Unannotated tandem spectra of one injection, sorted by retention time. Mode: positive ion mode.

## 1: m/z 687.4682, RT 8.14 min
strong (>30%): 683.518 687.459
medium (5-30%): 50.000 191.108 226.211 227.209 227.217 256.993 270.237 330.259 419.238 458.300 464.363 518.826 525.831 683.430 684.353 684.459 684.503 684.517 684.952 685.440

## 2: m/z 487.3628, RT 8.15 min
strong (>30%): 487.358
medium (5-30%): 157.098 163.111 235.211 277.212 362.272 443.286 465.744 485.265 485.302 485.346
weak (<5%): 131.076 303.263 313.285 339.195 340.266 424.204 424.400 437.169 484.212 485.405 485.795

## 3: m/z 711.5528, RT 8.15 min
strong (>30%): 631.473 711.547
medium (5-30%): 177.116 177.818 226.219 235.131 264.177 265.968 314.273 366.192 489.388 575.393 579.395 580.230 581.400 632.480 633.237 641.286 666.534 707.489 708.497 709.524

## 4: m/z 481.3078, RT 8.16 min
strong (>30%): 481.304
medium (5-30%): 283.263 284.258 441.295 461.359 462.352 478.312 479.325
weak (<5%): 109.103 123.112 139.046 147.080 175.106 301.055 331.175 364.723 465.380 470.806 474.304 478.824 479.230 479.282

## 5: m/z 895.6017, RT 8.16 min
strong (>30%): 895.596
medium (5-30%): 892.575
weak (<5%): 145.868 239.168 248.149 283.263 284.275 335.182 341.162 410.223 419.205 428.271 515.260 520.128 603.279 741.468 891.593 891.636 892.955 893.498 893.573 893.644

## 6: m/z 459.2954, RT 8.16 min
strong (>30%): 459.291
medium (5-30%): 183.109 283.260 409.695 457.260 457.339
weak (<5%): 127.034 171.967 174.075 225.105 227.203 272.132 284.263 299.190 322.128 371.781 404.303 406.848 442.319 456.290 457.746 457.779

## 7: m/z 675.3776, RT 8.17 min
strong (>30%): 675.370
medium (5-30%): 139.079 307.260 311.139 495.424 512.430 514.435 542.153 553.360 555.423 561.107 673.467
weak (<5%): 121.082 126.091 137.133 151.121 226.948 244.759 319.198 499.417 513.430 569.478

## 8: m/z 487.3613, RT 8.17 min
strong (>30%): 487.356
medium (5-30%): 109.101 136.975 141.053 235.788 250.875 307.028 324.196 328.114 337.229 359.326 419.180 435.227 442.997 445.762 467.264 467.778 468.785 469.367 484.812 485.295 485.340

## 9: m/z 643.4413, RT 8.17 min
strong (>30%): 643.436
medium (5-30%): 142.936 166.094 220.153 226.214 227.208 238.176 296.367 297.269 375.206 420.328 494.497 528.577 563.335 639.485 640.317 640.403 640.491 641.176 641.401 641.438 641.516

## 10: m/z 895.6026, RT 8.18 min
strong (>30%): 895.597
weak (<5%): 231.090 273.062 283.259 284.264 301.159 458.313 589.747 632.414 639.341 639.375 671.471 743.481 772.478 852.525 886.948 891.643 891.795 892.656 893.261

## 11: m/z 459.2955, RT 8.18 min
strong (>30%): 459.292
medium (5-30%): 283.261
weak (<5%): 166.114 175.106 188.100 193.124 254.139 285.272 310.307 349.972 394.210 407.483 417.154 425.335 443.356 448.799 452.510 456.284 456.773 457.286 457.351 457.772

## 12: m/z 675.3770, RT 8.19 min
strong (>30%): 675.372
medium (5-30%): 307.262 512.429 513.434 673.474
weak (<5%): 138.094 156.102 233.201 252.881 306.948 309.271 321.258 352.232 456.789 483.381 494.419 555.417 556.427 556.482 575.432 637.286 672.405

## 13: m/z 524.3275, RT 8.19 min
strong (>30%): 522.598 524.323
medium (5-30%): 199.171 215.140 226.949 227.024 252.147 266.150 271.273 272.296 346.144 418.252 456.849 459.279 459.792 474.305 502.273 509.365 509.408 521.838 522.315 522.366

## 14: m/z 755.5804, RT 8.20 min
strong (>30%): 755.571
medium (5-30%): 133.085 186.970 226.946 227.096 227.213 275.155 307.272 308.202 325.222 369.157 388.855 580.201 594.886 623.413 624.431 649.305 675.493 676.502 718.466 751.517 753.557

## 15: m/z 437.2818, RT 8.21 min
strong (>30%): 437.278
medium (5-30%): 283.263 434.275
weak (<5%): 125.110 129.050 133.087 166.089 177.117 190.926 223.029 239.235 240.108 240.238 284.261 309.671 380.214 421.348 434.224 434.759 434.796 435.358 435.776

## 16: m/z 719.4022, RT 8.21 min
strong (>30%): 719.397
medium (5-30%): 655.438 656.447 715.499 717.467
weak (<5%): 207.113 215.125 220.936 240.151 314.177 337.208 349.164 360.279 453.363 497.326 530.337 553.090 600.433 632.532 702.530 715.442 716.468

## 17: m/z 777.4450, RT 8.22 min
strong (>30%): 777.439
medium (5-30%): 226.216 226.949 271.151 285.249 405.089 463.334 552.409 676.492 714.479 773.538 775.434 775.521
weak (<5%): 183.164 199.134 229.200 231.178 282.275 288.928 358.294 522.888 708.477

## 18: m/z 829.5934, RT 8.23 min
strong (>30%): 283.261
medium (5-30%): 133.085 177.109 284.264 353.215 829.587
weak (<5%): 285.273 501.377

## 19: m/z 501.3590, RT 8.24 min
strong (>30%): 501.352
medium (5-30%): 121.069 127.117 133.099 136.917 171.141 199.159 309.272 337.661 415.266 423.242 437.279 437.788 441.349 443.329 475.255 479.257 479.757 499.249 499.386 499.717 499.828

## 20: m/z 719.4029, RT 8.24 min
strong (>30%): 719.399
medium (5-30%): 655.440
weak (<5%): 226.958 227.129 256.120 321.236 330.933 417.333 446.351 448.220 464.277 599.458 600.445 621.459 639.519 647.466 656.448 715.478 716.520 716.957 717.462 717.506

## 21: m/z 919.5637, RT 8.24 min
strong (>30%): 851.571 852.571
medium (5-30%): 790.001 837.608 853.573 919.555
weak (<5%): 111.117 185.035 447.391 489.175 873.555

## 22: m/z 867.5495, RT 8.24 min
strong (>30%): 867.544
medium (5-30%): 865.478
weak (<5%): 174.052 272.155 290.147 291.192 326.264 355.189 402.305 466.535 470.153 492.500 524.951 530.873 554.387 559.224 572.562 582.174 647.380 755.354 851.571 862.901

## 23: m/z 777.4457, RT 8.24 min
strong (>30%): 777.439
medium (5-30%): 257.248 552.411 774.492 775.443 775.579
weak (<5%): 158.967 176.127 177.111 264.177 268.164 313.186 316.255 339.214 375.255 391.335 441.805 684.651 711.787 733.842 772.539 774.557

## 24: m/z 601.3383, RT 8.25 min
strong (>30%): 481.382 599.412 601.338
medium (5-30%): 107.080 175.106 199.162 218.067 226.214 227.202 272.146 312.254 314.290 423.339 481.441 482.392 483.754 494.418 521.310 529.251 598.441 599.181 599.650

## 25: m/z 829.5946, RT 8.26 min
strong (>30%): 283.262 829.586
medium (5-30%): 178.121 265.167 284.263 327.289 785.561
weak (<5%): 177.110 358.354 415.334 493.320 590.361 764.423 826.594 827.610

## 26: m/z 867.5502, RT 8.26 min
strong (>30%): 867.546
medium (5-30%): 117.039 226.946 235.211 586.280 807.550 823.501 865.485 865.541
weak (<5%): 142.939 227.201 306.112 329.240 365.727 366.348 468.247 521.805 771.571 808.535 824.500 851.554 864.582

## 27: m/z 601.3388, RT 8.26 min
strong (>30%): 481.385 601.338
medium (5-30%): 226.216 272.142 365.305 423.347 482.386 483.396 599.411
weak (<5%): 201.135 265.214 372.315 376.316 399.344 407.435 424.344 437.265 469.062 475.283 481.081 481.484 535.340

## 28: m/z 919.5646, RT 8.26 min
strong (>30%): 851.570 852.572
medium (5-30%): 226.955 280.262 411.123 434.261 490.165 631.426 635.228 635.326 747.437 790.012 853.367 853.578 903.579 917.560 919.556
weak (<5%): 349.112 389.279 394.329 522.997 593.247

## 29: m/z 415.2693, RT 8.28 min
strong (>30%): 415.265
medium (5-30%): 174.072 283.264 284.262 412.259 412.761
weak (<5%): 196.088 201.192 218.098 225.811 233.074 241.120 259.097 271.132 272.132 277.090 293.137 348.309 390.756 413.265 413.322 413.763

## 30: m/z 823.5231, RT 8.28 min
strong (>30%): 823.517
medium (5-30%): 821.469
weak (<5%): 103.037 129.989 175.074 250.132 273.075 277.073 283.261 328.241 457.333 525.284 576.774 580.326 593.488 601.316 624.981 673.200 702.550 737.485 784.633 821.556

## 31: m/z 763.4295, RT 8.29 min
strong (>30%): 763.423
medium (5-30%): 643.466 760.482 761.485
weak (<5%): 219.951 283.261 285.271 364.290 369.302 439.298 520.246 613.407 627.481 631.409 634.254 650.523 662.489 700.726 751.911 759.479 760.565 761.585

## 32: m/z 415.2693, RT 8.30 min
strong (>30%): 415.266
medium (5-30%): 412.760
weak (<5%): 120.968 133.092 139.049 161.072 166.097 174.074 196.085 218.090 226.206 240.136 254.218 283.262 293.142 365.148 396.280 412.259 413.267 413.321 413.357 413.399

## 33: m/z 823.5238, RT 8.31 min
strong (>30%): 823.517
medium (5-30%): 821.466
weak (<5%): 167.145 170.152 175.064 215.117 235.886 316.173 375.201 379.225 469.937 497.219 518.605 535.335 541.254 544.218 594.552 684.557 701.511 734.511 782.345 821.627

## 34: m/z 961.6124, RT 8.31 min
strong (>30%): 961.609
medium (5-30%): 121.104 309.276 317.023 325.208 367.202 369.135 451.251 479.573 485.282 526.266 536.243 569.546 634.275 665.117 848.845 881.597 881.675 895.486 897.012 917.973 958.567

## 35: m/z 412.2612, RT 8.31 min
strong (>30%): 283.258 412.258
medium (5-30%): 152.060 153.061 174.074 175.109 187.117 189.047 196.081 205.090 215.059 239.240 285.262 286.262 286.305 318.201 321.118 358.095 373.730 379.241 389.381 404.274

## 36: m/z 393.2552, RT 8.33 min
strong (>30%): 393.254
medium (5-30%): 152.055 175.080 233.066 284.267 325.211 390.244 390.744
weak (<5%): 109.041 139.047 174.071 183.180 197.097 205.090 262.121 285.269 326.215 363.967 376.320 391.098 391.249 391.400

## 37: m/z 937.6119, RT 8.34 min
strong (>30%): 937.607
medium (5-30%): 171.139 837.594
weak (<5%): 185.153 186.157 281.056 309.293 311.261 362.928 510.150 581.161 600.662 719.453 763.427 806.793 814.460 838.581 932.643 933.534 933.656 933.744 934.669

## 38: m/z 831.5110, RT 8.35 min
strong (>30%): 763.683 764.687
medium (5-30%): 765.686 766.686

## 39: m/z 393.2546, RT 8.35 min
strong (>30%): 152.089 196.130 277.159 390.328 390.830
medium (5-30%): 130.072 147.148 153.093 171.147 174.110 207.104 218.142 233.122 237.238 239.295 241.169 271.185 284.322 286.336 302.258 373.825 391.338

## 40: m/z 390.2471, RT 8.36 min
strong (>30%): 130.149 137.088 152.088 169.111 174.109 175.115 189.090 196.125 229.150 233.117 243.217 251.137 262.189 271.189 277.155 278.167 283.321 325.285 346.301 368.346 371.232 373.790

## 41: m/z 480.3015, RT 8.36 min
strong (>30%): 141.159 144.100 171.177 177.151 195.065 199.213 227.249 253.271 265.211 271.321 309.340 323.263 327.349 397.309 430.377 441.391 443.445 458.309 461.318 477.538 477.921 478.399

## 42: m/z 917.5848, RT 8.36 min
strong (>30%): 49.941 128.073 133.113 173.113 199.211 200.211 309.343 310.360 334.653 342.310 358.348 360.991 363.000 471.440 472.445 512.469 678.124 763.668 764.730 771.609 841.671 873.296

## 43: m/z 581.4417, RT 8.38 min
strong (>30%): 311.353 499.611
medium (5-30%): 136.168 160.033 166.152 177.184 253.313 275.315 276.284 293.335 313.367 423.349 501.614 517.427 524.333 563.670 575.617 577.572 578.673 578.994 579.600 579.650

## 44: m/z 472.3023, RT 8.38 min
strong (>30%): 133.140 157.163 162.204 198.195 201.036 205.201 217.191 221.223 256.252 269.200 295.238 315.386 333.404 382.360 395.389 403.337 407.413 420.422 430.473 437.469 469.489 469.998

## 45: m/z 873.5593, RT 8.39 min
strong (>30%): 127.165 171.213 219.241 231.023 233.179 243.036 282.259 306.191 355.252 368.391 423.333 493.551 551.058 553.486 627.651 640.111 669.461 736.784 793.895 794.911 869.869 871.955

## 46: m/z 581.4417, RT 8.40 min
strong (>30%): 311.352 499.606 563.668 579.666
medium (5-30%): 159.183 246.775 273.314 277.334 299.333 312.364 346.366 351.125 393.660 412.496 436.500 445.445 503.525 516.617 535.671 564.675 568.414 577.595

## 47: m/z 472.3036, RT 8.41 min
strong (>30%): 147.174 209.247 250.264 251.156 262.742 307.240 308.246 363.324 379.430 434.991 437.527 469.506 469.997 470.500
medium (5-30%): 219.211 239.265 249.217 290.306 391.404 419.977 448.459 462.012

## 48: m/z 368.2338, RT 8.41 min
strong (>30%): 128.051 139.113 152.125 174.148 175.156 188.190 189.129 196.168 205.175 227.200 233.169 249.225 249.720 250.724 255.166 267.276 277.215 279.317 280.276 280.303 303.244 321.256

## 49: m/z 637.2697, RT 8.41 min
strong (>30%): 477.432 491.418 536.468 537.474
medium (5-30%): 173.213 230.267 446.434 474.443 478.436 492.422 492.456 493.429 502.446 503.422 504.454 518.451 519.460 523.499 547.462 563.152 563.458 635.684

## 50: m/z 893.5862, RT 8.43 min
strong (>30%): 127.095 171.211 172.215 185.237 199.255 200.253 749.779 794.896 890.002 891.009 892.024
medium (5-30%): 230.219 394.372 442.509 552.737 562.548 579.645 598.668 687.567 829.657 831.812 862.984

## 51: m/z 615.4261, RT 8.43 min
strong (>30%): 377.378 613.692 613.778
medium (5-30%): 141.128 143.040 163.077 165.904 179.180 200.128 216.118 266.248 298.286 316.337 328.400 346.366 377.227 406.413 406.911 415.435 456.071 535.569 613.613

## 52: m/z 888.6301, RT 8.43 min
strong (>30%): 171.212 185.235 199.252 227.047 807.918 808.930
medium (5-30%): 133.142 152.147 172.217 197.226 200.255 329.392 346.370 447.481 466.107 466.511 582.644 769.719 831.378 835.222 885.041 886.954

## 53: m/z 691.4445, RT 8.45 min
strong (>30%): 109.083 145.079 177.186 226.265 227.273 283.321 284.336 315.253 346.803 390.282 395.308 414.406 459.345 464.466 509.087 541.459 557.467 647.346 689.034 689.526 689.585 689.699

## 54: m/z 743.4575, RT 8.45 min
strong (>30%): 675.608 676.614
medium (5-30%): 627.617 677.617
weak (<5%): 645.628 741.624

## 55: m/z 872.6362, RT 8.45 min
strong (>30%): 309.344
medium (5-30%): 171.172 310.346 346.285
weak (<5%): 402.387 856.809

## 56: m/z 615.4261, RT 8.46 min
strong (>30%): 612.604 613.478 613.558
medium (5-30%): 143.112 167.070 173.118 221.246 227.258 265.273 298.216 309.254 317.336 326.187 513.019 521.567 529.626 541.320 555.012 569.525 579.037 595.485 597.546

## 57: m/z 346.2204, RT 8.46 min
strong (>30%): 130.074 139.083 145.047 152.091 174.108 196.123 196.128 205.130 220.138 227.154 233.121 277.159 283.324 321.191
medium (5-30%): 161.098 175.122 183.117 218.138 229.201 251.142 265.244 301.359

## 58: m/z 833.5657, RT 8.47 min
strong (>30%): 833.560
weak (<5%): 309.277 310.280 829.522 829.606 830.537 830.609 831.456

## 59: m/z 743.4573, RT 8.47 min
strong (>30%): 675.463 676.468
medium (5-30%): 627.481 677.466
weak (<5%): 743.450

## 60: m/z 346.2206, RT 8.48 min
strong (>30%): 346.218
medium (5-30%): 130.049 174.070 175.081 189.043 205.095 227.101 252.084 283.261
weak (<5%): 126.047 139.049 145.016 152.061 183.072 187.063 196.084 211.203 218.099 233.070 259.084 277.099 327.204

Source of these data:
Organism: Cyanobacteria
Instrument: maXis
Preparation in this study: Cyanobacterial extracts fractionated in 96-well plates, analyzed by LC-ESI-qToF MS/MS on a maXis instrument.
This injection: method: LC-ESI-qToF MS/MS, maXis
Data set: Cyanobacteria
Accession: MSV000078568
